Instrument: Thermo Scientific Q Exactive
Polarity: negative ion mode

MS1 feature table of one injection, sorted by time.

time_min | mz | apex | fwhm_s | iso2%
12.58 | 185.154 | 2.3e5 | 6 | -
12.60 | 147.018 | 2.6e5 | 11 | -
12.60 | 99.009 | 2.0e5 | 20 | -
12.60 | 331.097 | 1.9e5 | 11 | -
12.60 | 112.985 | 1.2e5 | 68 | -
12.61 | 253.086 | 3.8e5 | 11 | -
12.61 | 370.108 | 3.5e5 | 9 | -
12.63 | 141.038 | 4.1e5 | 12 | -
12.65 | 185.028 | 3.1e5 | 11 | -
12.65 | 229.991 | 2.1e5 | 11 | -
12.65 | 78.035 | 1.1e5 | 11 | -
12.66 | 182.009 | 7.6e5 | 13 | -
12.66 | 144.957 | 2.6e5 | 6 | -
12.67 | 102.056 | 5.3e5 | 25 | -
12.67 | 259.129 | 4.9e5 | 16 | -
12.67 | 269.002 | 2.2e5 | 8 | -
12.67 | 166.014 | 2.1e5 | 10 | -
12.68 | 94.030 | 7.1e5 | 13 | -
12.73 | 186.103 | 2.5e5 | 52 | -
12.75 | 94.980 | 8.3e5 | 93 | -
12.76 | 304.061 | 4.1e5 | 16 | -
12.76 | 101.061 | 2.3e5 | 28 | -
12.76 | 303.001 | 1.7e5 | 9 | -
12.76 | 513.074 | 1.6e5 | 6 | -
12.77 | 330.020 | 2.9e5 | 9 | -
12.77 | 491.093 | 2.1e5 | 6 | -
12.77 | 327.046 | 1.5e5 | 9 | -
12.80 | 261.067 | 1.5e5 | 29 | -
12.82 | 265.082 | 8.5e5 | 8 | -
12.82 | 320.073 | 2.0e5 | 9 | 18
12.83 | 161.045 | 4.2e5 | 11 | -
12.86 | 173.082 | 1.2e5 | 8 | -
12.88 | 290.088 | 2.0e5 | 8 | -
12.88 | 356.171 | 1.3e5 | 26 | -
12.88 | 254.015 | 1.5e5 | 28 | -
12.90 | 119.947 | 1.5e5 | 32 | -
12.91 | 208.934 | 1.4e5 | 19 | -
12.91 | 235.953 | 4.8e5 | 21 | -
12.93 | 250.981 | 1.1e5 | 21 | -
12.94 | 309.040 | 2.3e5 | 10 | -
12.94 | 376.066 | 1.9e5 | 7 | -
12.97 | 118.013 | 1.8e5 | 9 | -
12.98 | 362.102 | 2.4e5 | 7 | -
12.99 | 278.000 | 4.6e5 | 22 | -
12.99 | 243.092 | 1.2e5 | 9 | -
13.01 | 320.047 | 2.1e5 | 22 | -
13.01 | 307.112 | 1.3e5 | 8 | -
13.08 | 224.023 | 6.7e5 | 8 | -
13.10 | 253.086 | 3.7e5 | 9 | -
13.10 | 152.986 | 3.1e5 | 8 | -
13.10 | 99.006 | 2.0e5 | 56 | -
13.10 | 144.960 | 1.9e5 | 16 | -
13.10 | 220.028 | 1.8e5 | 8 | -
13.10 | 254.981 | 1.4e5 | 8 | -
13.10 | 145.071 | 1.4e5 | 13 | -
13.13 | 148.024 | 1.6e5 | 6 | -
13.16 | 105.989 | 8.2e5 | 68 | -
13.16 | 332.992 | 5.4e5 | 8 | -
13.16 | 229.991 | 4.0e5 | 11 | -
13.16 | 292.080 | 2.9e5 | 8 | -
13.16 | 273.052 | 2.1e5 | 9 | -
13.16 | 166.996 | 1.7e5 | 10 | -
13.16 | 227.936 | 1.7e5 | 8 | -
13.16 | 313.017 | 1.4e5 | 8 | -
13.16 | 207.081 | 1.1e5 | 9 | -
13.16 | 287.124 | 1.1e5 | 8 | -
13.18 | 269.002 | 2.3e5 | 10 | -
13.18 | 122.024 | 1.3e5 | 15 | -
13.21 | 99.009 | 3.3e5 | 14 | -
13.21 | 159.066 | 1.7e5 | 10 | -
13.21 | 78.035 | 1.7e5 | 8 | -
13.21 | 306.028 | 1.3e5 | 8 | -
13.23 | 277.049 | 2.9e5 | 12 | -
13.25 | 83.025 | 7.2e5 | 69 | -
13.25 | 118.013 | 1.6e5 | 3 | -
13.25 | 330.130 | 1.4e5 | 8 | -
13.27 | 170.046 | 4.6e5 | 8 | -
13.27 | 202.026 | 2.3e5 | 43 | -
13.27 | 249.052 | 2.0e5 | 7 | -
13.27 | 153.981 | 1.8e5 | 9 | -
13.27 | 151.018 | 1.3e5 | 18 | -
13.27 | 100.077 | 1.1e5 | 7 | -
13.29 | 245.114 | 2.5e5 | 15 | -
13.29 | 91.050 | 1.8e5 | 12 | -
13.29 | 301.129 | 1.7e5 | 11 | -
13.29 | 86.024 | 1.6e5 | 39 | -
13.29 | 143.071 | 1.2e5 | 72 | -
13.29 | 234.061 | 1.2e5 | 8 | -
13.30 | 200.067 | 7.5e5 | 20 | -
13.30 | 203.028 | 4.1e5 | 11 | -
13.30 | 197.058 | 2.7e5 | 18 | -
13.30 | 165.040 | 2.3e5 | 21 | -
13.30 | 122.975 | 1.9e5 | 22 | -
13.30 | 293.044 | 1.4e5 | 11 | -
13.30 | 115.920 | 1.3e5 | 15 | -
13.30 | 210.007 | 1.2e5 | 9 | -
13.30 | 191.056 | 1.1e5 | 26 | -
13.32 | 212.092 | 7.4e5 | 7 | -
13.32 | 259.091 | 7.2e5 | 11 | -
13.32 | 119.976 | 5.8e5 | 21 | -
13.32 | 256.082 | 3.6e5 | 7 | -
13.32 | 304.134 | 3.1e5 | 11 | -
13.32 | 119.048 | 2.4e5 | 18 | -
13.32 | 176.009 | 1.8e5 | 14 | -
13.32 | 231.087 | 1.8e5 | 9 | -
13.32 | 237.109 | 1.7e5 | 10 | -
13.32 | 398.123 | 1.4e5 | 14 | -
13.34 | 87.009 | 9.3e5 | 29 | -
13.34 | 200.054 | 7.2e5 | 18 | -
13.34 | 196.054 | 4.0e5 | 29 | -
13.34 | 100.040 | 3.3e5 | 17 | -
13.34 | 374.093 | 1.4e5 | 10 | -
13.34 | 274.073 | 1.3e5 | 6 | -
13.34 | 218.067 | 1.1e5 | 8 | -
13.36 | 302.045 | 6.7e5 | 11 | 6
13.36 | 316.140 | 1.9e5 | 8 | -
13.36 | 287.124 | 1.8e5 | 7 | -
13.36 | 85.029 | 1.5e5 | 16 | -
13.36 | 260.062 | 1.4e5 | 15 | -
13.36 | 243.062 | 1.3e5 | 10 | -
13.36 | 359.124 | 1.2e5 | 10 | -
13.38 | 217.003 | 3.0e5 | 58 | -
13.38 | 259.057 | 2.8e5 | 14 | -
13.38 | 273.052 | 2.6e5 | 7 | -
13.38 | 123.902 | 2.3e5 | 51 | -
13.38 | 207.080 | 1.8e5 | 7 | -
13.38 | 302.124 | 1.6e5 | 13 | -
13.38 | 217.071 | 1.1e5 | 9 | -
13.40 | 115.040 | 6.9e5 | 56 | -
13.40 | 118.011 | 6.7e5 | 8 | -
13.40 | 134.894 | 6.5e5 | 56 | -
13.40 | 231.098 | 6.5e5 | 7 | -
13.40 | 202.072 | 6.2e5 | 7 | -
13.40 | 145.050 | 4.2e5 | 11 | -
13.40 | 308.098 | 4.0e5 | 10 | -
13.40 | 132.868 | 3.6e5 | 10 | -
13.40 | 135.030 | 2.8e5 | 24 | -
13.40 | 148.991 | 2.5e5 | 8 | -
13.40 | 134.865 | 2.1e5 | 11 | -
13.40 | 136.891 | 2.0e5 | 58 | -
13.40 | 116.928 | 1.6e5 | 21 | -
13.40 | 311.108 | 1.4e5 | 9 | -
13.40 | 171.066 | 1.3e5 | 20 | -
13.40 | 232.082 | 1.2e5 | 8 | -
13.42 | 288.108 | 7.0e5 | 7 | -
13.42 | 204.051 | 1.6e5 | 8 | -
13.42 | 207.073 | 1.6e5 | 15 | -
13.42 | 166.034 | 1.3e5 | 11 | -
13.44 | 203.023 | 2.9e5 | 61 | -
13.44 | 136.991 | 1.4e5 | 9 | -
13.44 | 275.113 | 1.2e5 | 21 | -
13.46 | 170.045 | 6.1e5 | 7 | -
13.46 | 286.124 | 3.6e5 | 9 | -
13.46 | 290.124 | 1.9e5 | 13 | -
13.46 | 100.077 | 1.7e5 | 7 | -
13.46 | 251.052 | 1.6e5 | 6 | -
13.46 | 286.102 | 1.3e5 | 6 | -
13.48 | 136.024 | 2.4e5 | 4 | -
13.49 | 256.082 | 7.0e5 | 6 | -
13.49 | 92.975 | 2.8e5 | 71 | -
13.49 | 250.992 | 1.7e5 | 16 | -
13.49 | 168.103 | 1.1e5 | 7 | -
13.51 | 74.044 | 3.6e5 | 18 | -
13.51 | 99.009 | 3.5e5 | 8 | -
13.51 | 138.970 | 2.7e5 | 9 | -
13.51 | 130.998 | 2.6e5 | 21 | -
13.51 | 195.077 | 1.5e5 | 17 | -
13.51 | 410.562 | 1.3e5 | 8 | -
13.51 | 193.065 | 1.1e5 | 9 | -
13.54 | 129.019 | 9.1e5 | 10 | -
13.54 | 555.977 | 8.8e5 | 7 | 34
13.54 | 784.148 | 8.5e5 | 9 | 7
13.54 | 236.987 | 5.6e5 | 18 | -
13.54 | 174.040 | 4.8e5 | 7 | -
13.54 | 367.056 | 4.1e5 | 8 | -
13.54 | 336.050 | 2.8e5 | 8 | -
13.54 | 231.062 | 2.5e5 | 7 | -
13.54 | 260.058 | 2.5e5 | 10 | -
13.54 | 103.040 | 2.4e5 | 32 | -
13.54 | 457.070 | 1.9e5 | 7 | -
13.54 | 227.064 | 1.6e5 | 13 | -
13.54 | 324.050 | 1.6e5 | 9 | -
13.54 | 235.991 | 1.4e5 | 18 | -
13.54 | 156.027 | 1.1e5 | 13 | -
13.56 | 347.102 | 9.0e5 | 10 | -
13.56 | 74.045 | 4.0e5 | 9 | -
13.56 | 177.040 | 3.7e5 | 10 | -
13.56 | 471.082 | 3.4e5 | 9 | -
13.56 | 145.118 | 3.2e5 | 12 | -
13.56 | 74.005 | 3.0e5 | 9 | -
13.56 | 459.085 | 2.9e5 | 8 | -
13.56 | 191.019 | 2.7e5 | 37 | -
13.56 | 258.072 | 1.5e5 | 12 | -
13.56 | 565.091 | 1.4e5 | 6 | -
13.56 | 156.030 | 1.2e5 | 7 | -
13.59 | 145.006 | 4.2e5 | 6 | -
13.59 | 664.116 | 4.1e5 | 9 | -
13.59 | 165.945 | 3.5e5 | 18 | -
13.59 | 249.054 | 3.3e5 | 11 | -
13.59 | 438.082 | 2.6e5 | 12 | -
